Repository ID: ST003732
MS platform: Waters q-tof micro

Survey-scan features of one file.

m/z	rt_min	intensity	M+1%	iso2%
715.508	3.88	5.0e3	-	-
728.512	3.88	2.7e3	-	-
792.571	3.88	2.5e3	-	-
890.575	3.88	2.3e3	-	-
855.596	3.88	1.4e3	-	-
871.549	3.88	1.9e3	-	-
1192.804	3.88	1.9e3	99	-
835.591	3.88	3.2e3	-	-
845.584	3.88	2.5e3	-	-
874.550	3.88	2.5e3	-	-
880.574	3.88	2.2e3	-	-
815.551	3.88	1.6e3	-	-
836.535	3.88	1.6e3	-	-
776.528	3.89	6.4e3	37	-
639.535	3.89	4.2e3	52	15
623.503	3.89	1.5e3	52	-
899.565	3.89	2.1e3	52	-
774.564	3.89	1.6e3	-	-
873.548	3.89	5.7e3	-	-
818.594	3.89	1.6e3	-	-
743.555	3.89	1.5e3	-	-
820.523	3.90	1.1e4	54	23
613.520	3.90	7.9e3	56	-
786.583	3.90	2.9e3	-	-
788.518	3.90	1.6e3	-	-
563.502	3.90	1.5e3	-	-
889.550	3.90	1.4e3	-	-
688.498	3.90	8.0e3	-	-
715.512	3.90	7.7e3	28	-
816.574	3.90	5.7e3	-	-
880.587	3.90	2.2e3	-	-
721.553	3.91	8.2e3	-	-
816.541	3.91	2.5e3	-	-
849.553	3.91	1.6e3	-	-
637.556	3.91	1.4e3	-	-
612.542	3.91	2.2e3	-	-
808.506	3.92	3.1e3	53	-
722.564	3.92	2.2e3	-	-
702.549	3.92	2.0e3	-	-
845.545	3.92	1.9e3	-	-
872.539	3.92	5.5e3	-	-
756.481	3.92	4.5e3	42	-
748.531	3.92	1.6e3	-	-
611.540	3.92	5.5e3	-	-
589.520	3.92	4.8e3	45	-
702.486	3.92	3.8e3	40	-
831.695	3.92	2.5e3	49	-
846.546	3.92	1.6e3	-	-
728.522	3.93	3.2e3	-	-
899.574	3.93	2.0e3	-	-
818.561	3.93	1.8e3	49	-
897.580	3.93	1.3e3	-	-
871.566	3.93	4.8e3	88	-
737.563	3.93	1.4e3	-	-
688.510	3.93	5.1e3	-	-
590.518	3.93	2.0e3	-	-
734.576	3.94	1.7e3	-	-
816.560	3.94	9.3e3	48	-
834.522	3.94	4.3e3	60	-
597.484	3.94	2.0e3	43	-
1199.777	3.94	7.7e3	-	-
786.511	3.94	4.0e3	49	-
842.568	3.94	3.0e3	-	-
338.342	3.94	2.9e3	-	-
748.549	3.94	2.4e3	-	-
742.583	3.94	2.0e3	-	-
613.530	3.94	1.9e3	-	-
713.521	3.94	1.6e3	-	-
722.587	3.94	1.6e3	-	-
760.501	3.95	3.0e3	-	-
823.516	3.95	2.5e3	75	-
810.545	3.95	2.5e3	-	-
763.545	3.95	1.3e3	-	-
821.517	3.95	1.9e3	-	-
862.533	3.95	1.6e3	-	-
725.558	3.96	8.5e3	41	19
776.559	3.96	5.6e3	47	-
782.495	3.96	3.9e3	41	-
623.502	3.96	2.8e3	39	-
801.563	3.96	1.8e3	-	-
802.611	3.96	1.6e3	-	-
784.505	3.96	1.5e3	34	-
734.565	3.96	7.1e3	41	11
728.525	3.96	4.5e3	54	-
688.521	3.96	3.1e3	-	-
836.535	3.96	2.4e3	-	-
762.533	3.96	2.4e3	-	-
365.305	3.96	2.2e3	-	-
706.577	3.96	1.9e3	-	-
798.553	3.96	1.5e3	42	-
829.680	3.96	5.9e3	55	-
563.505	3.96	4.6e3	-	-
802.567	3.96	2.0e3	-	-
810.516	3.96	1.5e3	51	-
761.524	3.96	1.4e3	-	-
564.498	3.96	1.3e3	-	-
874.548	3.96	1.3e3	-	-
806.465	3.97	1.7e3	-	-
884.621	3.97	1.3e3	-	-
754.542	3.97	2.4e3	-	-
722.574	3.97	2.2e3	-	-
806.718	3.97	1.7e3	-	-
692.545	3.97	7.1e3	-	-
842.554	3.97	2.7e3	-	-
636.498	3.97	2.7e3	-	-
806.491	3.97	1.7e3	-	-
624.505	3.97	1.5e3	-	-
796.506	3.97	1.3e3	-	-
774.550	3.98	1.7e3	-	-
712.526	3.99	4.3e3	-	-
793.590	3.99	3.8e3	-	-
721.550	3.99	3.5e3	-	-
786.563	3.99	2.2e3	-	-
779.613	3.99	1.8e3	-	-
564.504	3.99	1.3e3	-	-
760.582	4.00	8.2e3	49	10
772.530	4.00	8.0e3	58	-
928.592	4.00	7.3e3	64	-
688.484	4.00	2.5e3	-	-
756.481	4.00	2.0e3	-	-
736.527	4.00	1.9e3	-	-
789.567	4.00	1.5e3	-	-
843.574	4.00	1.5e3	-	-
787.523	4.00	1.4e3	-	-
814.543	4.00	7.9e3	48	-
688.498	4.00	4.6e3	43	-
795.511	4.00	2.9e3	-	-
781.549	4.00	2.5e3	-	-
883.530	4.00	1.8e3	-	-
161.133	4.00	1.7e3	-	-
769.559	4.00	3.2e3	-	-
748.554	4.00	3.1e3	-	-
821.523	4.00	2.5e3	-	-
620.467	4.00	1.8e3	-	-
1200.323	4.00	1.3e3	-	-
1182.339	4.00	1.3e3	-	-
935.561	4.01	7.0e3	48	-
909.549	4.01	5.4e3	76	-
786.583	4.01	2.6e3	-	-
802.600	4.01	1.5e3	-	-
735.536	4.01	1.5e3	-	-
777.610	4.01	5.9e3	-	-
1194.340	4.01	2.7e3	52	-
802.542	4.01	1.9e3	67	-
848.534	4.01	1.3e3	-	-
807.028	4.01	5.1e3	-	-
1193.323	4.01	1.3e3	-	-
864.625	4.02	4.8e3	49	-
908.618	4.02	3.2e3	59	-
786.531	4.02	2.6e3	-	-
666.641	4.02	2.0e3	-	-
812.595	4.02	1.8e3	-	-
816.608	4.02	1.7e3	-	-
832.501	4.02	1.7e3	-	-
891.629	4.02	1.3e3	-	-
896.541	4.02	6.4e3	64	-
494.567	4.02	1.6e3	-	-
870.608	4.02	3.0e3	83	-
803.637	4.02	2.7e3	-	-
734.517	4.02	2.3e3	-	-
655.555	4.02	1.5e3	-	-
834.509	4.03	1.3e3	-	-
923.560	4.04	2.7e3	-	-
715.546	4.04	2.0e3	-	-
832.888	4.04	1.7e3	-	-
747.564	4.05	5.8e3	-	-
786.583	4.05	4.2e3	-	-
760.568	4.05	2.6e3	-	-
861.609	4.05	2.5e3	-	-
767.540	4.05	7.3e3	-	-
913.579	4.05	7.2e3	65	-
768.495	4.05	5.3e3	47	-
715.516	4.05	4.3e3	-	-
768.567	4.05	3.7e3	-	-
803.624	4.05	2.0e3	-	-
907.592	4.05	1.6e3	-	-
861.556	4.05	7.4e3	44	-
930.608	4.05	5.2e3	50	-
922.556	4.05	4.7e3	-	-
890.636	4.05	2.7e3	-	-
812.587	4.05	1.7e3	-	-
615.534	4.05	1.6e3	-	-
676.526	4.05	1.6e3	-	-
750.548	4.05	1.3e3	-	-
723.518	4.06	6.5e3	39	-
786.529	4.06	2.6e3	-	-
782.493	4.06	2.0e3	-	-
722.579	4.06	1.8e3	-	-
727.511	4.06	1.8e3	-	-
760.593	4.06	1.8e3	-	-
816.601	4.06	1.8e3	-	-
385.347	4.06	1.5e3	-	-
788.589	4.06	1.4e3	-	-
861.548	4.06	5.0e3	65	-
878.578	4.06	2.9e3	50	-
846.608	4.06	2.9e3	-	-
339.290	4.06	2.0e3	-	-
589.516	4.06	1.4e3	-	-
780.554	4.06	7.6e3	33	-
668.546	4.06	4.1e3	40	-
861.597	4.06	2.4e3	-	-
599.503	4.06	1.8e3	32	-
800.560	4.06	1.6e3	76	-
773.520	4.06	1.3e3	-	-
816.555	4.07	5.6e3	51	-
728.561	4.07	2.9e3	-	-
848.544	4.07	1.7e3	-	-
760.514	4.07	1.5e3	48	105
688.490	4.07	1.3e3	-	-
736.588	4.07	9.1e3	54	-
556.531	4.07	7.3e3	31	-
719.587	4.07	4.5e3	35	-
686.556	4.07	4.1e3	42	-
736.584	4.07	9.3e3	52	-
676.496	4.07	3.2e3	-	-
842.569	4.07	2.1e3	44	-
911.551	4.07	2.1e3	-	-
809.513	4.07	1.6e3	-	-
814.610	4.07	1.5e3	-	-
371.364	4.07	1.4e3	-	-
873.542	4.08	2.0e3	-	-
800.547	4.08	1.5e3	-	-
846.597	4.08	3.9e3	-	-
847.533	4.08	3.5e3	-	-
750.593	4.08	2.7e3	-	-
898.556	4.08	2.5e3	-	-
821.517	4.08	2.2e3	-	-
831.688	4.08	2.1e3	-	-
748.577	4.08	1.7e3	-	-
813.548	4.08	1.3e3	-	-
826.583	4.08	1.3e3	-	-
847.543	4.08	3.8e3	-	-
808.509	4.08	2.1e3	-	-
796.513	4.08	1.9e3	-	-
816.588	4.09	3.0e3	-	-
607.392	4.09	2.3e3	44	-
762.528	4.09	1.6e3	-	-
774.580	4.09	1.3e3	-	-
762.601	4.09	4.1e3	-	-
814.597	4.09	1.4e3	-	-
798.537	4.09	1.3e3	-	-
766.534	4.10	9.8e3	-	-
605.316	4.10	6.2e3	41	-
780.548	4.10	5.3e3	-	-
738.540	4.10	3.9e3	40	-
338.342	4.10	3.2e3	24	-
713.552	4.10	3.1e3	-	-
734.566	4.10	2.9e3	-	-
703.504	4.10	2.4e3	36	-
774.530	4.10	1.8e3	-	-
385.346	4.10	1.7e3	37	-
815.568	4.10	1.5e3	-	-
802.562	4.10	2.1e3	-	-
709.261	4.10	1.5e3	-	-
712.515	4.10	1.3e3	-	-
820.521	4.10	6.3e3	63	-
102.128	4.10	2.3e3	-	-
763.604	4.10	2.1e3	-	-
897.562	4.10	1.7e3	-	-
818.589	4.11	3.4e3	49	-
817.584	4.11	1.9e3	-	-
708.263	4.11	5.1e3	-	-
710.267	4.11	2.9e3	35	-
847.603	4.11	2.3e3	-	-
191.181	4.11	2.1e3	-	-
688.521	4.11	1.9e3	-	-
417.159	4.11	1.8e3	-	-
899.556	4.11	1.6e3	-	-
409.383	4.11	3.4e3	36	-
191.179	4.11	2.3e3	-	-
149.024	4.12	3.4e3	-	-
896.557	4.12	2.5e3	-	-
829.671	4.12	1.8e3	51	-
786.583	4.12	1.8e3	-	-
817.602	4.12	1.3e3	-	-
880.589	4.12	7.7e3	56	24
812.539	4.12	3.7e3	-	-
678.543	4.12	2.8e3	-	-
815.576	4.12	2.3e3	-	-
808.502	4.12	1.5e3	-	-
840.636	4.12	1.4e3	-	-
750.563	4.13	3.2e3	49	-
822.528	4.13	2.6e3	49	-
736.502	4.13	1.4e3	-	-
551.504	4.13	4.3e3	43	-
859.525	4.13	2.4e3	74	-
778.604	4.13	1.9e3	-	-
814.575	4.13	4.0e3	-	-
579.526	4.13	3.7e3	-	-
544.465	4.13	1.3e3	-	-
586.438	4.14	5.7e3	31	-
774.545	4.14	2.4e3	-	-
615.528	4.14	1.8e3	-	-
796.503	4.14	1.3e3	-	-
714.518	4.14	7.2e3	-	-
676.530	4.14	4.0e3	32	-
857.583	4.14	2.8e3	-	-
745.490	4.14	2.4e3	48	-
885.538	4.14	1.5e3	73	-
752.548	4.15	8.7e3	-	-
812.526	4.15	7.5e3	50	-
786.508	4.15	5.9e3	50	-
744.482	4.15	3.1e3	-	-
770.496	4.15	1.9e3	-	-
677.526	4.15	1.4e3	-	-
776.585	4.15	1.4e3	55	-
623.505	4.16	5.8e3	-	-
649.519	4.16	5.5e3	48	-
909.548	4.17	9.9e3	50	16
913.584	4.17	8.0e3	55	18
931.616	4.17	3.7e3	45	16
583.323	4.17	1.8e3	-	-
818.555	4.17	1.4e3	-	-
707.034	4.17	4.5e3	-	-
767.530	4.17	3.4e3	-	-
341.305	4.17	1.8e3	-	-
686.570	4.17	1.5e3	-	-
705.474	4.17	1.4e3	-	-
816.558	4.18	8.6e3	-	-
707.172	4.18	5.9e3	-	-
371.265	4.18	1.6e3	-	-
705.294	4.18	1.4e3	-	-
707.320	4.19	1.6e3	-	-
862.628	4.19	7.4e3	40	-
704.840	4.19	4.9e3	-	-
705.351	4.19	4.8e3	-	-
705.702	4.19	1.5e3	-	-
685.566	4.19	3.4e3	-	-
704.358	4.19	3.4e3	-	-
703.235	4.19	1.3e3	-	-
798.605	4.20	1.9e3	-	-
704.636	4.20	5.3e3	-	-
185.077	4.20	4.5e3	20	-
702.515	4.20	1.9e3	-	-
737.552	4.20	1.4e3	-	-
492.480	4.20	3.4e3	39	-
690.541	4.20	2.3e3	-	-
821.596	4.21	2.6e3	-	-
704.502	4.21	2.4e3	-	-
885.611	4.21	1.4e3	-	-
805.558	4.21	3.5e3	-	-
782.840	4.21	1.5e3	-	-
714.497	4.21	1.4e3	-	-
732.335	4.21	1.7e3	-	-
812.598	4.22	3.9e3	-	-
821.584	4.22	1.7e3	-	-
881.586	4.22	1.3e3	-	-
734.285	4.22	2.5e3	-	-
731.527	4.22	1.5e3	-	-
858.602	4.22	1.4e3	-	-
732.266	4.22	1.7e3	-	-
734.710	4.22	1.6e3	-	-
734.211	4.23	7.6e3	-	-
733.352	4.23	5.3e3	143	-
733.619	4.23	4.4e3	-	-
717.565	4.23	3.8e3	-	-
734.152	4.23	2.5e3	-	-
733.285	4.23	1.7e3	-	-
733.799	4.23	1.5e3	-	-
744.541	4.23	2.5e3	-	-
653.544	4.24	1.6e3	-	-
678.545	4.24	8.9e3	48	-
812.633	4.24	1.4e3	-	-
752.530	4.25	2.7e3	46	-
856.583	4.25	1.8e3	-	-
731.622	4.25	1.3e3	-	-
718.564	4.25	1.8e3	-	-
765.039	4.25	1.3e3	-	-
760.019	4.25	4.9e3	-	-
771.567	4.25	4.4e3	-	-
831.574	4.25	3.4e3	-	-
759.382	4.25	2.2e3	131	-
733.474	4.25	2.1e3	-	-
758.286	4.25	1.8e3	-	-
758.148	4.25	1.5e3	-	-
760.390	4.26	5.8e3	-	-
757.619	4.26	1.3e3	-	-
551.505	4.26	7.8e3	38	8
743.582	4.26	3.4e3	-	-
759.824	4.26	1.9e3	-	-
772.584	4.26	1.4e3	-	-
777.544	4.26	1.4e3	-	-
537.502	4.26	1.3e3	-	-
767.559	4.26	1.0e4	-	-
796.523	4.26	5.5e3	50	-
793.583	4.26	5.3e3	37	-
905.586	4.26	1.5e3	-	-
537.512	4.27	1.6e3	-	-
313.273	4.27	1.4e3	-	-
742.574	4.27	7.6e3	-	-
775.546	4.27	2.1e3	-	-
339.290	4.27	1.6e3	-	-
757.554	4.27	3.8e3	-	-
806.612	4.27	2.8e3	-	-
890.582	4.27	2.1e3	-	-
881.600	4.27	1.6e3	-	-
1159.326	4.27	1.4e3	-	-
630.554	4.28	4.0e3	-	-
717.565	4.28	3.4e3	-	-
726.556	4.28	1.6e3	-	-
